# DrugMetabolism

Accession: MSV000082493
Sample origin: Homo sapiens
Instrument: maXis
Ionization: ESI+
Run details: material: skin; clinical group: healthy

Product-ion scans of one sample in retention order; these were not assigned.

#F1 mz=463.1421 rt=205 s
Mass	RA
182.971	29.3
227.129	13.7
253.015	100.0
261.109	33.8
293.050	18.0
309.053	15.2
311.058	94.8
461.221	31.4
461.247	44.3
463.142	29.9

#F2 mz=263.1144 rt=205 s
Mass	RA
261.110	100.0
263.115	30.9

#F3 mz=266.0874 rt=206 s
Mass	RA
105.030	51.2
106.033	8.8
163.073	28.5
182.970	12.9
200.983	17.2
212.982	13.8
234.999	21.7
251.013	12.1
253.016	100.0
254.018	13.5

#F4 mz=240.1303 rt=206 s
Mass	RA
105.029	25.2
117.088	10.9
163.074	100.0
164.077	9.4

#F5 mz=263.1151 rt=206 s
Mass	RA
261.109	100.0
263.115	28.3

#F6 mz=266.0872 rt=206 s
Mass	RA
105.029	46.8
117.088	10.6
163.074	38.4
164.077	9.0
182.976	13.5
207.030	12.0
212.984	10.4
235.006	14.3
253.015	100.0
266.087	9.2

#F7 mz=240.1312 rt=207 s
Mass	RA
105.029	25.1
117.087	11.0
163.073	100.0
164.077	11.0

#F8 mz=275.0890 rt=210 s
Mass	RA
83.031	3.4
99.979	4.3
141.093	3.6
157.079	4.8
197.082	3.5
218.096	3.9
232.082	3.8
238.141	3.4
267.130	4.7
275.088	100.0

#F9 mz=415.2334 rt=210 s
Mass	RA
175.122	8.8
189.108	14.3
191.067	9.2
227.128	9.2
239.142	9.7
245.149	8.2
284.725	9.4
379.243	9.2
397.222	12.0
415.236	100.0

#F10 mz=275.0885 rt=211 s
Mass	RA
119.020	7.1
181.087	6.6
192.117	8.1
207.097	11.4
213.923	9.0
239.079	8.1
245.100	8.3
247.122	6.2
267.141	10.9
275.089	100.0

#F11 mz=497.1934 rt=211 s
Mass	RA
209.121	35.9
261.109	81.8
377.158	44.7
437.180	100.0
438.179	35.4
483.264	25.2
494.287	28.8
495.199	32.7
495.266	34.1
495.295	50.9

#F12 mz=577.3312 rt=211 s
Mass	RA
85.064	12.7
133.084	14.9
261.111	31.6
337.105	66.9
338.109	32.7
377.234	14.9
401.222	13.8
521.312	15.3
575.318	54.7
577.334	100.0

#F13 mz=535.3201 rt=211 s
Mass	RA
177.049	13.3
179.076	9.3
181.121	9.9
189.130	9.9
261.111	13.5
279.117	10.3
309.181	12.1
517.287	10.9
533.304	81.7
535.325	100.0

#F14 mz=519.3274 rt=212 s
Mass	RA
121.099	10.3
191.103	10.1
192.120	10.9
233.063	10.3
259.120	12.0
323.020	13.0
457.209	14.4
517.277	75.1
517.312	61.4
519.330	100.0

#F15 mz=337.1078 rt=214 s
Mass	RA
153.092	3.0
241.126	2.6
275.061	2.5
285.104	3.0
312.977	3.0
319.202	2.8
321.175	3.2
335.183	11.3
335.229	4.4
337.107	100.0

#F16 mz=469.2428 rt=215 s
Mass	RA
189.099	10.5
261.108	11.7
262.995	7.9
265.139	8.8
313.162	7.4
433.311	9.8
466.248	9.0
467.194	19.1
467.257	34.1
469.240	100.0

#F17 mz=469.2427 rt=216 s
Mass	RA
181.083	8.9
211.095	9.6
231.136	8.7
261.108	29.7
262.112	8.9
267.158	14.7
435.141	7.8
466.267	13.0
467.265	53.1
469.241	100.0

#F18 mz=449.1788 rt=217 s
Mass	RA
133.060	4.3
227.127	11.6
241.143	7.7
245.139	6.5
259.155	4.3
333.095	7.6
411.235	4.8
429.250	11.1
447.264	8.3
449.180	100.0

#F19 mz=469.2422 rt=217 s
Mass	RA
123.040	8.1
165.085	7.2
177.058	6.6
243.134	6.1
247.172	6.5
261.111	12.9
466.249	9.1
467.225	11.4
467.262	17.4
469.241	100.0

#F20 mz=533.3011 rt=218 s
Mass	RA
227.128	23.7
261.114	29.6
327.148	17.5
337.103	36.1
369.239	25.4
419.241	26.1
475.265	16.8
531.254	59.5
531.304	34.7
533.305	100.0

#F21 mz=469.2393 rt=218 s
Mass	RA
119.082	15.2
165.089	15.5
247.168	19.9
261.110	30.7
323.147	17.9
348.145	20.3
422.042	18.9
466.253	35.1
467.257	80.1
469.233	100.0

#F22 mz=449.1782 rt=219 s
Mass	RA
149.056	7.7
150.060	3.2
242.144	3.8
333.098	5.9
351.216	3.6
399.241	3.6
429.232	4.0
447.198	3.6
447.234	15.5
449.177	100.0

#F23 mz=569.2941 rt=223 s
Mass	RA
189.108	5.8
245.133	5.3
251.125	5.8
371.087	5.5
409.177	9.7
551.315	6.2
566.373	43.2
567.292	15.6
567.353	9.7
569.290	100.0

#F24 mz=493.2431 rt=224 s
Mass	RA
113.058	5.7
209.043	4.6
261.112	4.9
405.246	5.0
451.263	4.7
490.284	6.2
491.195	5.0
491.273	18.5
491.297	18.8
493.245	100.0

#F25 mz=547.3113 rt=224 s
Mass	RA
227.124	52.9
245.137	48.3
337.104	100.0
341.193	51.2
369.228	43.0
387.199	41.3
387.242	56.4
529.299	86.1
545.311	80.9
545.346	87.8

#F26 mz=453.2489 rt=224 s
Mass	RA
186.075	4.5
227.127	6.8
265.144	5.6
297.159	4.7
301.080	5.5
336.653	4.2
392.210	4.9
451.238	10.0
451.270	13.1
453.247	100.0

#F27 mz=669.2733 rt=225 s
Mass	RA
227.142	3.2
337.106	3.1
353.099	5.4
549.230	7.9
609.251	13.5
610.259	4.1
611.259	3.1
666.319	2.7
667.361	5.9
669.274	100.0

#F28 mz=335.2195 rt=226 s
Mass	RA
123.037	5.7
227.092	5.1
266.084	6.2
296.893	5.0
317.169	8.0
317.206	6.2
330.991	5.2
333.167	7.0
333.200	10.6
335.221	100.0

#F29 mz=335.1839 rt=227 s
Mass	RA
144.996	8.5
193.080	6.9
209.154	7.9
236.970	6.1
261.225	8.1
279.221	13.2
280.241	8.5
301.129	6.7
333.202	31.8
335.182	100.0

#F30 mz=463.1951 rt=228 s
Mass	RA
243.080	2.0
263.085	1.7
265.178	1.9
281.268	1.9
297.155	1.7
305.175	1.7
347.111	4.4
460.327	2.7
461.255	10.3
463.195	100.0

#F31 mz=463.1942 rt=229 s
Mass	RA
243.081	3.0
280.268	4.6
281.262	3.3
299.057	4.5
347.110	3.5
415.144	3.6
460.335	5.1
461.206	4.4
461.251	16.9
463.195	100.0

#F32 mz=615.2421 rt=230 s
Mass	RA
227.127	20.1
247.028	18.4
261.040	21.2
303.055	17.1
333.197	17.1
373.215	17.1
612.337	26.3
613.305	28.7
613.364	30.7
615.245	100.0

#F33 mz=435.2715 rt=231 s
Mass	RA
192.053	5.1
221.072	4.9
233.111	5.7
236.087	5.1
335.185	5.2
375.215	6.5
433.137	5.1
433.167	5.5
433.255	79.1
435.271	100.0

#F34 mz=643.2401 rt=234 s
Mass	RA
227.127	52.2
261.043	17.0
383.210	18.7
401.216	14.5
413.123	16.6
455.143	29.4
469.151	24.2
641.309	23.3
641.366	17.0
643.239	100.0

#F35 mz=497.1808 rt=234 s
Mass	RA
225.151	11.7
251.019	11.7
261.105	11.1
263.203	12.6
369.166	15.1
421.168	16.3
452.157	12.0
463.366	12.3
495.297	31.1
497.183	100.0

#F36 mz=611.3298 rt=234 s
Mass	RA
183.101	8.1
197.078	8.1
227.127	10.5
423.201	8.6
505.280	8.6
608.319	12.6
609.252	8.9
609.314	28.9
609.387	12.5
611.331	100.0

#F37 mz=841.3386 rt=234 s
Mass	RA
253.163	8.5
435.237	7.2
482.174	7.5
721.303	19.6
744.866	7.2
781.323	24.0
837.438	7.9
839.412	6.9
839.478	11.1
841.340	100.0

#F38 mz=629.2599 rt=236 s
Mass	RA
227.130	14.0
245.135	9.9
261.044	15.7
317.069	15.1
387.239	14.4
441.159	29.3
442.155	11.8
469.152	21.1
627.267	16.7
629.263	100.0

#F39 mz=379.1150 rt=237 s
Mass	RA
125.022	4.7
143.077	7.5
152.069	5.0
248.143	6.6
310.169	5.2
324.231	5.0
367.688	5.8
377.195	7.7
377.233	5.3
379.119	100.0

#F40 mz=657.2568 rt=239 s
Mass	RA
227.127	43.8
243.031	7.9
261.043	24.3
413.125	21.5
469.151	64.1
470.156	16.6
487.164	8.7
655.255	9.6
655.304	10.4
657.258	100.0

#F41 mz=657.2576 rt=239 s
Mass	RA
227.128	31.6
261.039	27.2
397.225	13.5
413.127	20.3
453.254	16.7
469.153	100.0
470.158	12.7
487.168	12.1
641.352	13.0
657.256	95.9

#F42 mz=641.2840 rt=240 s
Mass	RA
209.116	9.9
227.122	22.9
228.132	11.0
245.079	12.0
453.181	23.9
454.179	9.2
625.352	9.5
638.365	9.4
639.338	25.2
641.283	100.0

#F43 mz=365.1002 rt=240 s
Mass	RA
149.060	2.1
180.990	5.5
209.080	2.1
249.149	2.9
283.022	2.1
311.120	2.2
363.141	2.3
363.209	3.7
363.234	3.7
365.100	100.0

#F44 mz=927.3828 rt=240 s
Mass	RA
567.242	2.1
627.280	2.0
747.334	2.5
807.342	5.5
808.350	2.9
867.364	15.2
868.379	3.4
873.956	1.9
925.506	2.1
927.381	100.0

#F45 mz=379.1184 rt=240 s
Mass	RA
93.072	11.3
193.126	15.0
251.163	10.2
263.123	13.3
265.068	11.3
292.124	11.6
297.097	13.3
361.198	12.7
377.234	38.4
379.115	100.0

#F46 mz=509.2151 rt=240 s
Mass	RA
155.104	13.2
207.137	15.0
221.155	13.8
321.240	11.1
349.164	13.2
506.275	15.2
507.256	17.9
507.296	37.8
507.331	22.6
509.212	100.0

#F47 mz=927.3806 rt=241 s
Mass	RA
425.255	1.7
437.195	1.9
747.326	1.5
748.315	2.2
807.342	3.8
808.333	2.0
867.361	10.9
868.369	3.8
869.365	2.0
927.382	100.0

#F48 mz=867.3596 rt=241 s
Mass	RA
437.192	15.8
449.251	7.7
450.252	9.0
453.170	6.5
687.285	7.4
807.345	15.9
808.337	10.1
865.407	6.0
865.547	6.6
867.362	100.0

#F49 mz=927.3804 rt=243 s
Mass	RA
508.241	1.3
627.288	1.8
747.314	2.2
747.360	2.3
807.341	4.2
808.352	2.0
867.364	15.5
868.369	7.1
869.353	1.3
927.382	100.0

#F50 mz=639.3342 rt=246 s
Mass	RA
241.147	8.4
337.108	6.9
389.159	5.8
460.095	6.0
623.413	6.7
636.381	5.8
636.442	9.5
637.313	11.2
637.380	11.6
639.334	100.0

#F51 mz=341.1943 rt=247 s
Mass	RA
133.097	7.3
143.112	5.4
163.078	8.6
163.109	6.0
269.145	11.0
285.130	9.0
332.163	8.7
339.184	10.7
339.256	32.2
341.194	100.0

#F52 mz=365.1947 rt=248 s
Mass	RA
149.136	34.0
163.070	30.5
193.072	39.0
249.113	24.8
249.148	33.3
262.171	25.5
341.128	36.9
363.125	63.8
363.210	48.9
365.191	100.0

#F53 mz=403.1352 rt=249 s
Mass	RA
113.960	51.3
131.971	27.2
193.916	26.4
211.931	100.0
229.943	67.8
277.141	24.4
300.162	39.7
375.117	34.7
380.114	25.2
398.129	58.0

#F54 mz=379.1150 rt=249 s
Mass	RA
107.045	5.7
108.055	6.2
113.092	5.9
123.040	5.5
131.080	6.4
163.069	5.9
165.121	7.6
265.112	7.0
377.204	8.1
379.117	100.0

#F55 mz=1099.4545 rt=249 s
Mass	RA
597.312	1.3
679.303	1.3
919.401	1.2
1011.745	1.5
1018.571	1.2
1039.429	5.7
1040.433	1.7
1040.490	1.5
1041.423	1.7
1099.456	100.0

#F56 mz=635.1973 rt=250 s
Mass	RA
149.058	26.2
265.015	17.2
283.026	43.7
321.108	11.5
343.026	11.6
369.042	25.5
387.051	17.8
555.241	29.6
556.243	11.8
635.198	100.0

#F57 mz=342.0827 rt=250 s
Mass	RA
105.030	87.3
106.033	5.9
149.057	100.0
150.061	8.8
239.000	12.6
265.015	17.2
283.026	79.8
284.030	12.2
285.027	7.7
342.083	21.8

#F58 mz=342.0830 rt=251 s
Mass	RA
105.030	79.8
106.034	6.0
149.058	100.0
150.061	8.0
239.000	12.3
265.015	17.3
281.031	5.6
283.026	82.7
284.030	9.6
342.083	21.4

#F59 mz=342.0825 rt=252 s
Mass	RA
105.030	91.3
106.033	6.2
149.058	100.0
150.060	8.9
239.001	13.1
265.014	16.1
283.026	83.1
284.029	13.0
285.027	8.2
342.083	26.0

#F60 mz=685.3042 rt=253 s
Mass	RA
337.101	14.1
369.172	17.8
371.185	38.2
372.189	23.9
373.202	16.8
387.184	25.4
389.197	100.0
390.205	14.5
683.302	16.5
685.301	49.6
